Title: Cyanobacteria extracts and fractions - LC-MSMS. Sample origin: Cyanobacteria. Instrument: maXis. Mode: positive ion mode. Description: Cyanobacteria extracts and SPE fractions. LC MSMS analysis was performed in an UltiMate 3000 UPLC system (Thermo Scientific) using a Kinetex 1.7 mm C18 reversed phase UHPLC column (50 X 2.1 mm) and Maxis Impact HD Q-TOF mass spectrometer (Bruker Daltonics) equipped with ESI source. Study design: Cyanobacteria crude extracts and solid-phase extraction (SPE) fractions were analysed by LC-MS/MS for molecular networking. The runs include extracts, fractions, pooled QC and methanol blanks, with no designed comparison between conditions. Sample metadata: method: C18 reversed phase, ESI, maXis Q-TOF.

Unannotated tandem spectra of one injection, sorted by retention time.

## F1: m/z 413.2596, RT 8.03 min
high (over 50%) at m/z 413.258, 301.127.
mid (15 to 50%) at m/z 188.996.
low (up to 15%) at m/z 302.134, 170.983, 161.111, 133.075, 184.867, 159.092, 199.129, 119.057, 145.074, 135.088.

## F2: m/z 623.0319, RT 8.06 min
high (over 50%) at m/z 623.032, 540.004.
mid (15 to 50%) at m/z 477.985, 558.013, 455.982, 475.990, 393.962.
low (up to 15%) at m/z 415.965, 413.970, 331.944, 541.006, 351.951, 457.980, 289.930, 290.915, 269.923.

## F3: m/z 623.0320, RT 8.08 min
high (over 50%) at m/z 623.032, 540.004.
mid (15 to 50%) at m/z 477.985, 558.015, 393.963, 475.989, 455.982.
low (up to 15%) at m/z 413.970, 415.966, 331.942, 541.006, 351.950, 289.930, 457.977, 269.925, 395.961, 478.982, 353.948, 287.934, 290.913.

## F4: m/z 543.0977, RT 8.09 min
high (over 50%) at m/z 543.100.
low (up to 15%) at m/z 184.867, 540.533, 284.803, 311.286, 284.282, 283.247, 226.861, 242.830, 301.041, 256.245, 285.258, 227.024.

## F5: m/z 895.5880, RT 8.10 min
high (over 50%) at m/z 283.005, 185.021.
mid (15 to 50%) at m/z 120.937.
low (up to 15%) at m/z 284.008, 893.660, 803.396, 893.436, 845.411, 186.025, 184.866, 284.969, 673.578, 355.066, 261.100.

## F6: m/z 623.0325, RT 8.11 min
high (over 50%) at m/z 623.032, 540.004.
mid (15 to 50%) at m/z 477.986, 558.015, 475.989, 393.963, 455.980.
low (up to 15%) at m/z 413.971, 331.944, 415.965, 541.008, 351.950, 457.976, 289.929, 269.923, 329.946, 125.963, 290.914, 353.946.

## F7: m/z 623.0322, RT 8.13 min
high (over 50%) at m/z 623.032, 540.004.
mid (15 to 50%) at m/z 477.985, 558.016, 475.990, 393.963, 455.983.
low (up to 15%) at m/z 413.971, 415.967, 331.944, 541.009, 351.952, 457.979, 289.930, 125.963, 373.955, 333.939, 269.922, 329.949.

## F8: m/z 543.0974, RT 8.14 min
high (over 50%) at m/z 543.098.
mid (15 to 50%) at m/z 184.866.
low (up to 15%) at m/z 540.530, 256.245, 312.281, 311.283, 227.018, 223.045, 302.050, 284.289, 255.109, 282.048, 200.932.

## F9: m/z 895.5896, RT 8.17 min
high (over 50%) at m/z 283.005, 185.020.
low (up to 15%) at m/z 120.938, 284.007, 846.406, 845.401, 285.011, 316.892, 200.931, 186.022, 284.801, 342.758, 507.126, 753.471, 357.057, 673.577.

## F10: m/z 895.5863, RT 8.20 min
high (over 50%) at m/z 283.007, 185.020.
mid (15 to 50%) at m/z 120.937.
low (up to 15%) at m/z 284.008, 845.403, 816.737, 149.019, 285.011, 673.584, 226.936, 346.770, 892.662, 284.801, 847.400, 203.029, 802.420, 338.162, 378.908, 415.035, 798.741, 299.053, 893.545, 342.762, 577.511, 730.501.

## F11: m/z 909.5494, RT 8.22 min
high (over 50%) at m/z 283.006.
mid (15 to 50%) at m/z 909.548, 355.059, 627.536.
low (up to 15%) at m/z 429.083, 649.520, 653.550, 650.519, 284.010, 359.018, 430.082, 628.535, 239.079, 356.062, 357.056, 654.568, 299.044, 443.247, 301.043, 264.994, 341.291, 745.478, 184.868, 285.010, 625.282, 284.801, 907.537, 463.223, 225.026, 651.520, 295.090, 546.635, 767.487, 149.021, 431.072, 207.009.

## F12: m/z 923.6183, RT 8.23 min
high (over 50%) at m/z 213.055.
mid (15 to 50%) at m/z 311.036.
low (up to 15%) at m/z 214.057, 635.554, 921.574, 120.937, 312.042, 636.565, 215.061.

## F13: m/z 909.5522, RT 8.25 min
high (over 50%) at m/z 283.005.
mid (15 to 50%) at m/z 909.552, 649.522.
low (up to 15%) at m/z 627.538, 355.061, 429.080, 650.519, 239.079, 356.059, 359.015, 221.066, 284.995, 341.292, 628.542, 225.024, 431.083, 299.050, 907.558, 430.090, 357.062, 300.050, 198.956, 95.056, 281.033, 415.039, 341.003, 443.237, 342.012, 360.019, 264.992, 767.473, 667.525, 284.027, 361.017, 342.292, 653.553.

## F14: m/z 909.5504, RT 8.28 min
high (over 50%) at m/z 283.004.
mid (15 to 50%) at m/z 909.549, 429.083, 355.061.
low (up to 15%) at m/z 649.518, 359.019, 284.008, 627.533, 653.563, 650.519, 299.046, 356.059, 239.078, 628.537, 357.060, 651.523, 361.023, 285.009, 360.019, 221.065, 431.078, 295.088, 109.073, 167.032, 907.553, 281.038, 226.030, 301.048, 282.038, 654.555, 125.106, 430.085, 341.296, 490.500, 568.215, 149.019.

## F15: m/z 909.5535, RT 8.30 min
high (over 50%) at m/z 283.006.
mid (15 to 50%) at m/z 909.550, 355.060, 649.522.
low (up to 15%) at m/z 429.084, 627.538, 430.083, 650.526, 239.080, 359.020, 299.050, 199.037, 341.304, 149.021, 628.530, 284.010, 415.026, 147.041, 767.482, 284.802, 341.004, 240.080, 357.056, 653.553, 295.087, 225.030, 625.272, 360.025, 241.073, 356.064, 651.531, 907.592, 793.502, 907.530, 745.483, 140.041.

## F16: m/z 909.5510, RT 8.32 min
high (over 50%) at m/z 283.006.
mid (15 to 50%) at m/z 909.551, 649.516.
low (up to 15%) at m/z 429.082, 355.057, 356.059, 239.078, 627.542, 430.081, 341.297, 299.052, 359.021, 284.010, 281.037, 653.566, 264.995, 431.077, 650.515, 357.058, 628.536, 907.551, 225.028, 184.871, 341.000, 203.161, 207.011, 198.954, 184.055, 221.065, 360.018, 203.034, 149.020, 227.025, 418.987, 361.262, 415.036.

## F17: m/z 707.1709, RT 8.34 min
high (over 50%) at m/z 707.171.
low (up to 15%) at m/z 184.049, 357.059, 355.059, 356.062, 537.485, 299.052, 704.483, 431.075, 705.529, 705.494, 224.047, 361.019, 284.798, 313.262, 184.868, 551.327, 420.214, 446.707, 301.052, 286.994, 185.048, 200.931, 285.002, 225.026, 216.904, 363.023, 420.784, 311.248, 223.048, 344.996, 358.051, 302.047, 225.054, 687.498, 432.085.

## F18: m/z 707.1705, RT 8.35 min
high (over 50%) at m/z 707.172.
low (up to 15%) at m/z 357.060, 355.058, 184.053, 223.046, 359.021, 361.019, 149.019, 358.063, 373.091, 360.022, 224.045, 356.062, 301.049, 225.042, 225.025, 198.954, 284.998, 285.994, 299.048, 431.079, 704.511, 362.017, 284.802, 430.085, 236.129, 282.808, 268.984, 266.986, 342.759, 343.004, 282.042, 184.870, 286.999.

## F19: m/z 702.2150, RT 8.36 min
high (over 50%) at m/z 355.060.
mid (15 to 50%) at m/z 359.020, 299.048, 223.045, 356.061, 284.996, 429.081, 357.059, 371.092, 300.049.
low (up to 15%) at m/z 341.008, 225.027, 281.041, 372.093, 266.982, 430.081, 360.020, 373.083, 358.059, 224.047, 303.010, 184.055, 167.033, 149.021, 286.996, 301.051, 431.087, 297.070, 361.017, 342.007, 445.111, 285.994, 147.040, 184.869, 576.512, 280.253.

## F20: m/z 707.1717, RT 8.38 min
high (over 50%) at m/z 707.172.
low (up to 15%) at m/z 357.057, 355.060, 360.018, 223.048, 301.048, 299.049, 356.062, 184.051, 284.996, 225.038, 705.502, 184.869, 361.019, 300.050, 284.802, 372.093, 363.014, 537.478, 198.954, 358.062, 224.041, 227.025, 286.996, 313.264, 167.034, 371.097, 704.500, 282.039, 362.024, 287.999, 281.038, 257.214, 285.990, 426.264, 538.493.

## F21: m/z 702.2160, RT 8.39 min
high (over 50%) at m/z 355.057, 284.995.
mid (15 to 50%) at m/z 223.044, 575.507, 299.049, 356.060, 184.052, 194.984, 371.095, 429.076, 359.015, 419.243, 373.090, 73.011, 149.025, 342.760, 357.062, 360.018, 224.048, 284.803, 300.047.
low (up to 15%) at m/z 361.019, 346.778, 699.486, 699.539, 415.032, 280.258, 184.865, 308.281, 509.484, 576.500, 586.523, 158.941, 370.270, 86.057, 281.036.

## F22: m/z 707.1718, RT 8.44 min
high (over 50%) at m/z 707.169.
mid (15 to 50%) at m/z 184.052.
low (up to 15%) at m/z 184.866, 537.484, 198.958, 284.798, 177.990, 355.055, 704.503, 115.058, 313.261, 159.090, 532.330, 124.972, 128.043, 705.554, 407.324, 299.053, 705.500, 510.488, 107.936, 285.806.

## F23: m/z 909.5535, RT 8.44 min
high (over 50%) at m/z 283.006.
mid (15 to 50%) at m/z 909.550, 355.061, 429.079, 356.062.
low (up to 15%) at m/z 239.081, 299.049, 649.515, 627.538, 359.018, 653.541, 430.087, 221.066, 650.521, 628.544, 341.296, 284.013, 415.024, 431.084, 297.024, 265.000, 295.089, 198.953, 240.083, 194.979, 225.026, 907.548, 149.019, 300.052, 362.269, 341.007, 651.505, 241.076, 203.160, 518.491, 342.763.

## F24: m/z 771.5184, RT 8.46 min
high (over 50%) at m/z 194.982.
mid (15 to 50%) at m/z 771.520, 577.520.
low (up to 15%) at m/z 603.534, 578.524, 184.051, 599.503, 600.506, 433.230, 339.282, 769.140, 265.235, 195.985, 441.234, 489.257, 768.496, 515.274, 768.135, 575.500, 579.531, 284.799, 285.802, 176.970.

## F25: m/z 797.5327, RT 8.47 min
high (over 50%) at m/z 194.982, 797.526.
mid (15 to 50%) at m/z 794.502, 519.289, 198.956.
low (up to 15%) at m/z 795.516, 603.536, 184.055, 148.973, 793.503, 604.542, 673.521, 284.800, 195.986, 459.247, 95.053, 577.529, 441.231, 626.523, 460.246, 520.291, 578.528, 651.536, 184.863, 190.882, 313.268, 121.069, 437.189, 336.250, 625.552, 369.771, 625.505, 508.679, 795.128, 119.053, 90.943.

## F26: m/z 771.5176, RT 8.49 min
high (over 50%) at m/z 194.982.
mid (15 to 50%) at m/z 771.514.
low (up to 15%) at m/z 577.524, 603.531, 578.519, 339.278, 459.243, 433.226, 769.137, 441.230, 599.505, 313.260, 184.053, 600.505, 604.544, 195.985, 335.243, 176.967, 769.502, 284.803, 265.233, 617.522, 768.572.

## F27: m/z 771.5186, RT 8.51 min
high (over 50%) at m/z 194.982.
mid (15 to 50%) at m/z 771.514.
low (up to 15%) at m/z 577.517, 603.530, 459.246, 578.525, 599.499, 433.223, 184.052, 313.262, 195.983, 769.127, 769.499, 768.130, 176.970, 600.500, 265.241, 437.195.

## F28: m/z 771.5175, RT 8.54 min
high (over 50%) at m/z 194.982.
mid (15 to 50%) at m/z 771.517.
low (up to 15%) at m/z 577.519, 603.532, 599.502, 578.522, 195.986, 265.239, 769.498, 184.052, 339.275, 459.241, 604.530, 600.500, 342.764, 601.526, 176.969, 95.053, 579.522, 284.799, 184.868.

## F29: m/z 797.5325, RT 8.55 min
high (over 50%) at m/z 194.982.
mid (15 to 50%) at m/z 797.527, 794.508, 795.509.
low (up to 15%) at m/z 198.953, 603.524, 577.515, 673.516, 184.050, 674.512, 342.763, 148.973, 176.967, 604.546, 459.240, 195.985, 80.914, 226.939, 515.261, 196.985, 605.535, 732.532, 135.089, 793.484, 675.519, 355.054, 795.147, 626.530, 623.498, 437.198, 313.262, 352.788, 344.764, 602.504, 242.833, 400.974.

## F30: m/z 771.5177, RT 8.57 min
high (over 50%) at m/z 194.983.
mid (15 to 50%) at m/z 771.514.
low (up to 15%) at m/z 577.522, 603.536, 578.523, 339.279, 599.496, 184.051, 769.140, 195.985, 265.241, 768.483, 313.267, 196.988, 768.156, 95.053, 459.238, 185.056, 600.509, 769.484, 575.501.

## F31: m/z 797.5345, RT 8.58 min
high (over 50%) at m/z 194.982.
mid (15 to 50%) at m/z 797.532, 794.509, 198.953, 795.512.
low (up to 15%) at m/z 577.516, 603.533, 673.517, 625.526, 284.801, 459.242, 578.525, 339.274, 226.931, 441.229, 674.520, 793.504, 605.545, 352.794, 604.548, 438.202, 148.975, 190.884, 460.245, 795.123, 794.581, 184.057, 195.987, 701.011, 794.208.

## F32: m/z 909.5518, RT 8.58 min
high (over 50%) at m/z 283.005.
mid (15 to 50%) at m/z 355.059, 299.050, 909.552, 359.020, 429.084, 649.515, 430.082, 239.078.
low (up to 15%) at m/z 221.066, 357.062, 167.032, 627.542, 356.060, 225.027, 281.035, 650.520, 431.084, 361.016, 282.036, 415.034, 284.011, 264.998, 418.987, 295.087, 907.534, 361.266, 190.881, 628.541, 341.293, 207.013, 342.766, 360.022, 341.003, 241.074, 284.995.

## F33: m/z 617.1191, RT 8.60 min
high (over 50%) at m/z 540.004, 617.117.
mid (15 to 50%) at m/z 477.985, 558.015, 475.991, 455.982, 393.964.
low (up to 15%) at m/z 415.967, 331.937, 413.969, 457.988, 184.867, 351.949, 287.941, 353.948, 269.918, 329.945, 289.992, 284.796, 290.916, 414.947, 395.958, 352.933, 281.036, 333.936, 267.924, 225.042, 289.933, 373.956, 291.928, 299.050, 355.062, 225.023, 269.993, 371.964, 494.006.

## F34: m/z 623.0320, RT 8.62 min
high (over 50%) at m/z 623.033, 540.004.
mid (15 to 50%) at m/z 477.986, 558.015, 393.962, 475.991, 455.982.
low (up to 15%) at m/z 620.118, 413.970, 415.965, 331.941, 541.008, 351.951, 289.930, 621.451, 457.980, 290.914, 621.115, 373.958, 353.945, 333.939, 395.958, 352.936, 329.947.

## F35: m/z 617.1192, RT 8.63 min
high (over 50%) at m/z 617.118.
mid (15 to 50%) at m/z 540.003.
low (up to 15%) at m/z 477.984, 393.966, 475.990, 357.059, 558.017, 299.051, 301.047, 455.982, 415.966, 331.944, 413.972, 300.048, 223.048, 351.950, 283.035, 311.936, 329.950, 225.029, 224.047, 358.058, 225.046, 281.035, 353.946, 282.037, 356.062, 355.060, 286.993, 457.977, 269.924, 309.943, 248.965, 291.927, 284.806, 354.929.

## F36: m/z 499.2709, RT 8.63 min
high (over 50%) at m/z 499.271.
low (up to 15%) at m/z 184.867, 162.885, 302.813, 123.056, 457.300, 121.077, 497.388.

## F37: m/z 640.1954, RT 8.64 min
high (over 50%) at m/z 355.060, 356.061.
mid (15 to 50%) at m/z 299.052, 284.801, 499.272, 184.868, 281.038, 149.019, 237.060, 300.049, 221.067, 357.060, 284.992, 225.025, 223.042, 162.882, 346.779, 446.713, 240.071.
low (up to 15%) at m/z 371.094, 402.984, 550.243, 134.072, 241.077, 239.093, 500.279, 237.201, 637.301.

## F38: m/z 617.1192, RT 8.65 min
high (over 50%) at m/z 617.118.
mid (15 to 50%) at m/z 540.004.
low (up to 15%) at m/z 477.985, 558.018, 393.961, 223.045, 455.981, 301.048, 357.058, 299.050, 475.993, 413.969, 225.045, 415.969, 355.061, 331.944, 289.930, 225.029, 281.039, 300.047, 356.059, 224.045, 227.023, 283.034, 351.950, 274.919, 358.055, 354.934, 184.867, 309.938, 287.934, 302.043, 311.939, 457.974, 333.942, 269.922.

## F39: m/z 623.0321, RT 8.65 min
high (over 50%) at m/z 623.032, 540.004.
mid (15 to 50%) at m/z 477.985, 558.014, 620.118, 393.962, 475.989.
low (up to 15%) at m/z 455.982, 415.965, 621.114, 413.970, 541.008, 621.449, 331.944, 351.952, 457.982, 289.929, 353.946, 478.985.

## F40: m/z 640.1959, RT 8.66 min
high (over 50%) at m/z 355.061, 237.062, 356.062.
mid (15 to 50%) at m/z 299.050, 284.999, 223.046, 284.798, 371.094, 300.051, 359.019, 238.062, 500.480.
low (up to 15%) at m/z 281.033, 357.060, 518.506, 637.172, 637.474, 148.957, 225.024, 638.481, 239.081, 297.079, 167.030, 184.870, 301.046, 373.064, 343.011, 268.977, 429.083, 341.006, 303.007, 446.705, 550.244, 73.008, 400.969, 421.980.
